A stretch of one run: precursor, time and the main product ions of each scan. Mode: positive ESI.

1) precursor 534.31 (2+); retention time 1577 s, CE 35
+ [<4%]	288.31, 319.32, 387.32, 417.49, 426.48, 469.99
++ [4-15%]	500.45, 516.48, 637.47
++++ [>50%]	525.48

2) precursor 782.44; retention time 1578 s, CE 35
+ [<4%]	367.18, 412.34
++ [4-15%]	298.18, 388.35, 459.35, 539.38, 547.33, 588.53, 618.38, 653.87, 717.49
+++ [15-50%]	324.20, 395.23, 466.35, 537.45, 608.43, 685.43
++++ [>50%]	494.31, 565.37, 636.36, 654.48, 764.45

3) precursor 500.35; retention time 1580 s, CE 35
++ [4-15%]	157.25, 158.18, 183.19, 185.08, 228.14, 253.10, 270.70, 281.08, 288.24, 326.15, 353.23, 370.42, 387.36, 481.41
+++ [15-50%]	156.06, 213.06, 465.36, 466.36, 482.42
++++ [>50%]	175.16, 271.31, 483.39

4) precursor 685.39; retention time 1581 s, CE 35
++ [4-15%]	313.28, 351.15, 379.15, 388.25, 422.17, 423.27, 494.41
+++ [15-50%]	227.15, 289.18, 369.27, 397.29, 450.24, 468.30, 511.36, 521.27, 557.47, 649.41, 667.48
++++ [>50%]	298.17, 440.31, 459.39, 539.32

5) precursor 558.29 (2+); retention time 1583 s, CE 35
+ [<4%]	431.40, 539.49, 541.16, 550.03, 968.65
++ [4-15%]	217.07, 235.18, 289.22, 385.08, 413.04, 540.37, 809.35, 827.47, 951.56
+++ [15-50%]	263.07, 334.09, 427.23, 549.38, 685.51
++++ [>50%]	391.82, 782.56, 853.58

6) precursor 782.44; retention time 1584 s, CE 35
++ [4-15%]	298.10, 367.32, 412.26, 459.37, 493.75, 539.43, 547.34, 588.40, 618.35, 717.49, 763.92
+++ [15-50%]	324.18, 395.21, 466.32, 537.35, 608.41, 685.41
++++ [>50%]	494.43, 565.34, 636.40, 654.44, 764.57

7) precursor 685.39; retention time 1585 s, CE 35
++ [4-15%]	313.13, 379.31, 388.43, 422.25, 423.29, 494.26
+++ [15-50%]	227.20, 289.27, 351.15, 369.21, 397.21, 450.26, 511.31, 521.31, 557.28, 649.41, 667.39
++++ [>50%]	298.09, 440.33, 459.37, 468.21, 539.32

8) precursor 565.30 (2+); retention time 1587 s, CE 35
++ [4-15%]	324.21, 466.32, 542.33, 543.13, 546.41, 686.55
+++ [15-50%]	263.12, 289.23, 334.07, 391.96, 395.32, 434.32, 537.42, 547.37, 555.45, 685.50, 699.51, 782.50
++++ [>50%]	398.76, 556.43, 796.54, 867.60

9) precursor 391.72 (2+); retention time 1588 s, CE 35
++ [4-15%]	129.05, 130.06, 147.06, 290.01, 324.15, 346.07, 362.11, 373.23, 382.93, 459.36, 494.30, 565.34, 608.47, 637.42, 654.53
+++ [15-50%]	343.89, 374.16, 588.41, 636.40, 686.52
++++ [>50%]	343.26, 685.48

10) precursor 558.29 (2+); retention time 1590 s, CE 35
+ [<4%]	539.45, 854.63, 951.44, 968.68
++ [4-15%]	217.07, 235.07, 289.25, 385.20, 413.01, 431.27, 783.54, 809.39, 827.44
+++ [15-50%]	263.05, 334.11, 427.35, 540.60, 549.36, 685.43
++++ [>50%]	391.84, 782.52, 853.54

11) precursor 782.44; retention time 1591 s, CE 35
+ [<4%]	412.20
++ [4-15%]	298.27, 367.20, 388.29, 459.35, 539.27, 547.39, 588.42, 618.37, 717.50, 763.94
+++ [15-50%]	324.20, 395.25, 466.31, 537.36, 608.42, 685.52
++++ [>50%]	494.28, 565.32, 636.38, 654.46, 764.58

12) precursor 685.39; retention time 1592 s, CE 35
++ [4-15%]	422.30, 423.38, 494.49, 666.84
+++ [15-50%]	227.14, 289.21, 351.23, 369.26, 379.13, 388.31, 397.33, 450.25, 511.24, 521.45, 557.32, 649.44, 667.53
++++ [>50%]	298.13, 440.26, 459.30, 468.29, 539.31

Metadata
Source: Homo sapiens
Acquired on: Thermo LTQ XL
Study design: In-gel proteomic characterization of pooled exercise-induced sweat to deepen coverage of the sweat protein content. Pooled sweat was separated on two SDS-PAGE gels with different loading (peptide-based vs protein-based), and gel slices were analysed.
Fraction: gel slice P
Material: sweat
Method: gel loaded with 2ug_Protein
Treatment: exercise on treadmill
Dataset: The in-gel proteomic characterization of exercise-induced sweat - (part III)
